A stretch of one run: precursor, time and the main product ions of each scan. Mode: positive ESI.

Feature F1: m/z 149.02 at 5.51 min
strong (>30%): 105.0337
medium (5-30%): 149.0233
weak (<5%): 121.0284

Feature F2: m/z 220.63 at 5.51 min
strong (>30%): 105.0338
medium (5-30%): 163.0751 197.0119 215.0225
weak (<5%): 179.0013

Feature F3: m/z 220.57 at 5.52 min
strong (>30%): 105.0338
medium (5-30%): 163.0751 179.0012 197.0118 215.0225

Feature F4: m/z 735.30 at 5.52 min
strong (>30%): 331.2149 393.1609 411.1716
medium (5-30%): 163.0750 287.1887 313.2040

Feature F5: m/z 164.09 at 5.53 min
strong (>30%): 105.0337 106.0371

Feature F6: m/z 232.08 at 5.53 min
strong (>30%): 105.0338 197.0119
medium (5-30%): 163.0751 179.0012 215.0224

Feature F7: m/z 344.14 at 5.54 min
strong (>30%): 105.0337 106.0370 163.0751 164.0785

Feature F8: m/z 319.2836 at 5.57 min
strong (>30%): 133.0858 151.0963
medium (5-30%): 107.0705 255.1258 273.1367
weak (<5%): 111.1169

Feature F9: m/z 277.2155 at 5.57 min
strong (>30%): 105.0701 107.0858 109.1013 119.0855 121.1012 133.1010 135.1165 147.1164 151.1115 277.2157

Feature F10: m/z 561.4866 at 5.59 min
strong (>30%): 109.1013 307.2623 543.4756 561.4863
medium (5-30%): 123.1169 133.0859 293.2469 321.2778 405.3723 419.3878

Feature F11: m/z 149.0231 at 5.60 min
strong (>30%): 149.0231
medium (5-30%): 105.0337 121.0285
weak (<5%): 111.0444 121.0394

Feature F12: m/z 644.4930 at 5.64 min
strong (>30%): 133.0858
medium (5-30%): 111.1169 117.0911 177.1120
weak (<5%): 131.0702

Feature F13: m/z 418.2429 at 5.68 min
strong (>30%): 141.0180 159.0285 169.0128 187.0234 215.0182
medium (5-30%): 123.0076 225.0752 243.0859 271.0807

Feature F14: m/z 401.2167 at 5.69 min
strong (>30%): 141.0181 159.0286 169.0129 187.0235
medium (5-30%): 123.0077 215.0184
weak (<5%): 197.0804 225.0751

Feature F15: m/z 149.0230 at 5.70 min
strong (>30%): 105.0337 149.0231
medium (5-30%): 121.0285

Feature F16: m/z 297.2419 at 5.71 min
strong (>30%): 109.1014 123.1169 169.1220 279.2314
medium (5-30%): 107.0857 121.1013 125.0961 127.1118 135.1167 137.1323

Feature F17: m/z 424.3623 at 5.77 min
strong (>30%): 133.0858
medium (5-30%): 151.0964 177.1119 195.1224 239.1483

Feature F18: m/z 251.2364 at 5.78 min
strong (>30%): 109.1013 169.1584 251.2364
medium (5-30%): 107.0858 121.1012 123.1170 135.1167 141.1270 151.1479
weak (<5%): 183.1740

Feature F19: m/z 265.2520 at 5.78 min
strong (>30%): 107.0857 109.1013 111.1169 121.1012 135.1166 149.1323 163.1478 247.2414 265.2519
medium (5-30%): 123.1168

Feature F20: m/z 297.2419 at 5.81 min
strong (>30%): 153.1272 183.1377
medium (5-30%): 107.0857 109.1014 121.1012 123.1167 135.1167 169.1585 251.2363 279.2312

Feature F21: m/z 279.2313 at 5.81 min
strong (>30%): 107.0857 109.1013 121.1012 135.1167 153.1272
medium (5-30%): 123.1168 149.1323 183.1377 261.2207 279.2316

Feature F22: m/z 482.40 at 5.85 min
strong (>30%): 133.0858
medium (5-30%): 177.1118 283.1742
weak (<5%): 111.1170 195.1224 239.1485

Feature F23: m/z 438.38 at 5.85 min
strong (>30%): 133.0858
medium (5-30%): 151.0962 177.1117 195.1225 239.1484
weak (<5%): 111.1169 113.1325

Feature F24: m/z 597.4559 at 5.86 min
strong (>30%): 517.3700
medium (5-30%): 133.0858 149.0595 163.0751
weak (<5%): 105.0337 164.0785 177.1121

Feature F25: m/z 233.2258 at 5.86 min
strong (>30%): 121.1012 135.1167 233.2258
medium (5-30%): 107.0857 109.1014 123.1169 137.1322 149.1322 151.1479 163.1477

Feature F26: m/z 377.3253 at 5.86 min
strong (>30%): 133.0858 195.1226
medium (5-30%): 107.0705 111.1169 151.0962 177.1118 354.2032
weak (<5%): 165.1269

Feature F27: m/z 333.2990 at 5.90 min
strong (>30%): 133.0858 151.0963
medium (5-30%): 107.0703

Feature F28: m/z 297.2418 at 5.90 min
strong (>30%): 107.0857 109.1014 121.1011 135.1166 149.1323 233.2262
medium (5-30%): 137.1327 151.1482 167.1428 261.2210

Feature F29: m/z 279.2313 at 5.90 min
strong (>30%): 107.0857 109.1014 121.1013 135.1167 149.0232 149.1323 233.2258
medium (5-30%): 123.1168 167.1424 243.2107

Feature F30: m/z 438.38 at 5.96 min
strong (>30%): 133.0858
medium (5-30%): 151.0962 177.1119 195.1223 239.1484
weak (<5%): 111.1170

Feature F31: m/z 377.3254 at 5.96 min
strong (>30%): 133.0858 195.1225
medium (5-30%): 107.0704 111.1169 151.0962 177.1119

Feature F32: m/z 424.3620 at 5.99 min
strong (>30%): 133.0858
medium (5-30%): 151.0963 177.1119 195.1222 239.1483
weak (<5%): 111.1168 117.0913

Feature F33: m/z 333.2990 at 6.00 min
strong (>30%): 133.0858 151.0963
medium (5-30%): 107.0706

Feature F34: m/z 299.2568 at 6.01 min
strong (>30%): 107.0857 109.1013 123.1168 141.1272
medium (5-30%): 111.1170 121.1012 133.1010 147.1165 245.2260 253.2520

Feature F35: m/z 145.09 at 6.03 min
strong (>30%): 121.9661 122.0192
medium (5-30%): 103.9558

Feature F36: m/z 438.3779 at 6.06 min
strong (>30%): 133.0858
medium (5-30%): 151.0963 177.1118 195.1223 239.1485

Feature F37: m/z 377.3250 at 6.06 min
strong (>30%): 133.0858 195.1226
medium (5-30%): 107.0705 151.0962 177.1121

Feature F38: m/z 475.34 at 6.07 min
strong (>30%): 102.0678 133.0858
medium (5-30%): 117.0911 124.0807 177.1118 429.3341
weak (<5%): 109.1014 111.0731 131.0705 146.0938

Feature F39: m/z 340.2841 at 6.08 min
strong (>30%): 298.2734 340.2837
medium (5-30%): 109.1014 142.1589 147.1166 161.1321 245.2259 263.2363 280.2629 322.2740

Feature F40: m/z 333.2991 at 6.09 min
strong (>30%): 133.0859 151.0963
medium (5-30%): 107.0704

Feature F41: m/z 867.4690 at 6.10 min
strong (>30%): 445.2317
medium (5-30%): 259.0336 315.0960 371.1585 389.1691
weak (<5%): 179.0675 333.1064 343.1637

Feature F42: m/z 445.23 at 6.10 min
strong (>30%): 259.0337 315.0961 389.1691 445.2320
medium (5-30%): 177.0284 179.0675 287.1012 333.1066 343.1638 371.1586

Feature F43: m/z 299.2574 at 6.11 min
strong (>30%): 109.1014 111.1170 121.1012 123.1168 133.1010 147.1166 155.1428 161.1322 175.1479 245.2258

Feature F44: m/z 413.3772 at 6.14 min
strong (>30%): 159.1166 395.3667
medium (5-30%): 105.0701 133.1011 147.1166 161.1322 173.1323 213.1634 255.2102 413.3776

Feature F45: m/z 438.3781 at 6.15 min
strong (>30%): 133.0858
medium (5-30%): 151.0961 177.1118 195.1224 239.1485

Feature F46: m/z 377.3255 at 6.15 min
strong (>30%): 133.0858 195.1225
medium (5-30%): 107.0706 151.0962 177.1119

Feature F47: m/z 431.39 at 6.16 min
strong (>30%): 159.1167 395.3667 413.3773
medium (5-30%): 109.1013 133.1011 147.1167 173.1324 187.1479 201.1635 213.1635

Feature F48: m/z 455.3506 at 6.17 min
strong (>30%): 189.1635 207.1741 229.1583 233.1532 437.3409 455.3518
medium (5-30%): 133.0859 215.1427 231.1739 247.1688

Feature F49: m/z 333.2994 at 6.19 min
strong (>30%): 133.0858 151.0963
medium (5-30%): 107.0706

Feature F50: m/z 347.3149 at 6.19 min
strong (>30%): 103.0393 133.0857 151.0965
medium (5-30%): 103.0759 107.0704 107.0853 109.1013 119.0704 123.1168 283.1598

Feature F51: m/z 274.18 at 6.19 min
strong (>30%): 274.1788
medium (5-30%): 161.0644 183.0775 233.0688
weak (<5%): 139.0515 207.0540 251.0792 252.1661

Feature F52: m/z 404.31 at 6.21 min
strong (>30%): 133.0858 140.0373
medium (5-30%): 102.0678 124.0808 177.1116

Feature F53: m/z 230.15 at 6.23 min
strong (>30%): 139.0515 230.1538
medium (5-30%): 126.0438 148.0566 163.0279 207.0536
weak (<5%): 189.0435

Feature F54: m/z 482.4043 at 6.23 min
strong (>30%): 133.0858
medium (5-30%): 177.1120 239.1494 283.1739

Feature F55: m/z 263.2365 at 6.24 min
strong (>30%): 109.1014 121.1012 123.1169 133.1011 147.1167 161.1323 245.2260 263.2365
medium (5-30%): 107.0858 175.1478

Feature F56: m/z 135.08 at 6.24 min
strong (>30%): 107.0494 135.0804
medium (5-30%): 107.0858
weak (<5%): 105.0453

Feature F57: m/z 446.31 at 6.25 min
strong (>30%): 179.0700 207.0649
medium (5-30%): 125.0597 197.0805 225.0754 281.1379

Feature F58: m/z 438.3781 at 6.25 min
strong (>30%): 133.0858
medium (5-30%): 151.0963 177.1117 195.1221 239.1487

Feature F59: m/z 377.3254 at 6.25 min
strong (>30%): 133.0858 195.1223
medium (5-30%): 107.0706 151.0969 177.1123

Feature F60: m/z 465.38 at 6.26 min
strong (>30%): 133.0858
medium (5-30%): 177.1120
weak (<5%): 211.0939 277.2153 447.3070

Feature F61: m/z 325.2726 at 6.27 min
strong (>30%): 109.1013 123.1168 307.2627 325.2713
medium (5-30%): 107.0857 121.1012 133.1011 135.1167 137.1324 147.1167

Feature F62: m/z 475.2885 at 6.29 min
strong (>30%): 141.0180 159.0285 169.0129 187.0235
medium (5-30%): 123.0076 215.0182 225.0753 243.0857

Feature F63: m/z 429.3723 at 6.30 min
strong (>30%): 109.1014 135.1167 145.1010 147.1166 157.1010 159.1166 253.1944 383.3668 393.3514 411.3631

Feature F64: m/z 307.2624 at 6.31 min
strong (>30%): 107.0858 109.1014 121.1012 123.1169 135.1167 153.1271 307.2625
medium (5-30%): 133.1010 137.1324 149.1324

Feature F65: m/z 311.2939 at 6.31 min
strong (>30%): 107.0857 109.1014 111.1171 121.1012 123.1169 135.1167 139.1116 149.1323 163.1478 275.2726

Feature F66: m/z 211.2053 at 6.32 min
strong (>30%): 109.1014 123.1169
medium (5-30%): 105.0339 111.1172 113.0597 133.1014 137.1326 149.0593
weak (<5%): 119.0856 175.1121

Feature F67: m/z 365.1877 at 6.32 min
strong (>30%): 301.1453 319.1559
medium (5-30%): 279.1035 281.1191 283.1340 299.1298 337.1668

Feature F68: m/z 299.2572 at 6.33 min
strong (>30%): 109.1013 121.1012 123.1168 133.1012 135.1167 137.1324 147.1167 161.1315 175.1484 245.2266

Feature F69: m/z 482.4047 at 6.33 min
strong (>30%): 133.0858
medium (5-30%): 177.1118 283.1733
weak (<5%): 195.1220 239.1483

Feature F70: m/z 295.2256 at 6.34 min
strong (>30%): 107.0859 109.1013 133.1010 165.1273 179.1428 277.2157 295.2272
medium (5-30%): 119.0857 147.1165 151.1115

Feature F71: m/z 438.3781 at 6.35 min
strong (>30%): 133.0858
medium (5-30%): 151.0960 177.1120 195.1224 239.1487

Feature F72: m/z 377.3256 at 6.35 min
strong (>30%): 133.0858
medium (5-30%): 107.0706 151.0963 157.1011 159.1167 177.1122 195.1225

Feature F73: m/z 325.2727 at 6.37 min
strong (>30%): 325.2708
medium (5-30%): 107.0860 109.1014 121.1012 123.1168 135.1168 149.1323 167.1430 211.1689 307.2630

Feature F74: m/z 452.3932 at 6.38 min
strong (>30%): 133.0858
medium (5-30%): 151.0963 177.1118 195.1224 239.1484

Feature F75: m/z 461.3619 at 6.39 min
strong (>30%): 153.0908
medium (5-30%): 107.0857 109.0650 135.1168 179.1064 275.2727 415.3562 443.3520
weak (<5%): 109.1014

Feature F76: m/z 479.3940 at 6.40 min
strong (>30%): 133.0859 376.2214
medium (5-30%): 153.0910 177.1118 332.1962 358.2103 375.2185

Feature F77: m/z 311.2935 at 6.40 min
strong (>30%): 107.0857 109.1015 111.1169 121.1014 125.0959 135.1167 139.1115 149.1323 163.1477 275.2725

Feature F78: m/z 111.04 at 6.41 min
strong (>30%): 102.9570

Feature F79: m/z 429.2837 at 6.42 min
strong (>30%): 179.0700 197.0805 225.0754
medium (5-30%): 125.0961 151.0752 207.0649
weak (<5%): 107.0858 135.0802 253.1427

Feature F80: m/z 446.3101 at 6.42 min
strong (>30%): 225.0753
medium (5-30%): 125.0961 151.0751 179.0700 197.0805 207.0650
weak (<5%): 243.0862 253.1428

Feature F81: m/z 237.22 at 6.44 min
strong (>30%): 107.0858 109.1013 121.1012 123.1169 135.1167 149.1323 163.1478 219.2103 237.2209
medium (5-30%): 137.1323

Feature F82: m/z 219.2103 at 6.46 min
strong (>30%): 121.1011 135.1166 149.1324 219.2099
medium (5-30%): 107.0857 109.1014 123.1168 137.1327 163.1476 177.1632

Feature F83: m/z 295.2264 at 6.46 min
strong (>30%): 107.0857 109.1013 119.0858 121.1010 133.1009 135.1168 147.1166 151.1117 277.2156 295.2295

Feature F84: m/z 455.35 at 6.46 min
strong (>30%): 245.2259
medium (5-30%): 121.1013 123.1168 133.0857 135.1165 243.2102 269.2257 325.2882 437.3404 455.3452

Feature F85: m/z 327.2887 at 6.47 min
strong (>30%): 109.1013 111.1170 121.1011 123.1168 135.1167
medium (5-30%): 107.0857 133.1010 137.1321 149.1323 291.2675

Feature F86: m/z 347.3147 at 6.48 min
strong (>30%): 133.0858 151.0962
medium (5-30%): 107.0704
weak (<5%): 111.1171

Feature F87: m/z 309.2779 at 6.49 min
strong (>30%): 107.0857 109.1014 111.1170 121.1014 123.1168
medium (5-30%): 113.0962 119.0856 133.1009 135.1168 147.1165

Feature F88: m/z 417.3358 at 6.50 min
strong (>30%): 107.0857 109.1013 145.1012 159.1163 163.1476 165.0521 261.2572 353.3210 381.3137 399.3237

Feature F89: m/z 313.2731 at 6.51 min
strong (>30%): 313.2732
medium (5-30%): 103.0755 109.1013 123.1168 137.1319 239.2365 257.2472
weak (<5%): 111.1172 117.0910 135.1167

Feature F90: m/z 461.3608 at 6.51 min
strong (>30%): 145.1013 153.0907 185.1320 199.1478 225.1631 239.1790 285.1841 379.3350 397.3454 425.3410

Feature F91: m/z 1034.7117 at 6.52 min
strong (>30%): 151.0963 347.3148
medium (5-30%): 133.0857 411.3615
weak (<5%): 285.2783

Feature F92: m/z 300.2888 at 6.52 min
strong (>30%): 100.0759 109.1014 111.0806 111.1170 114.0915 121.1013 135.1167 149.1324 282.2785 300.2892

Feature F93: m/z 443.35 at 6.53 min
strong (>30%): 109.1013 145.1008 183.1165 185.1321 197.1320 199.1477 239.1787 285.1849 379.3358 425.3431

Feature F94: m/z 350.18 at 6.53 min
strong (>30%): 215.0361 307.1348 309.1502 327.1609
medium (5-30%): 151.0202 165.0362 219.0829 221.0982 305.1189 325.1460

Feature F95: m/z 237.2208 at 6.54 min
strong (>30%): 107.0857 109.1013 121.1012 123.1168 135.1166 149.1323 163.1477 219.2102 237.2207
medium (5-30%): 137.1322

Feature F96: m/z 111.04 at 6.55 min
strong (>30%): 102.9566

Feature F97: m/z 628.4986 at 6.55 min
strong (>30%): 133.0858
medium (5-30%): 117.0910 177.1119
weak (<5%): 111.1169

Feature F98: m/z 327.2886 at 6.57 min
strong (>30%): 109.1013 111.1170 121.1011 123.1166 133.1010 135.1167 137.1322 147.1164 155.1426 197.0076

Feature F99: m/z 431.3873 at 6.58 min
strong (>30%): 107.0857 109.1013 121.1012 145.1008 147.1165 159.1165 161.1321 255.2101 395.3672 413.3807

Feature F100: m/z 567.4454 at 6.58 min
strong (>30%): 133.0858
medium (5-30%): 109.1013 111.1167 117.0910 177.1119 213.1115 469.3510

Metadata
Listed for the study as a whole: Homo sapiens, Felis catus
Acquired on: qExactive
Sample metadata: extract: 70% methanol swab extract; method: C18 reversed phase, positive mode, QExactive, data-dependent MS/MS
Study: Fermentation Festival Samples GNPS
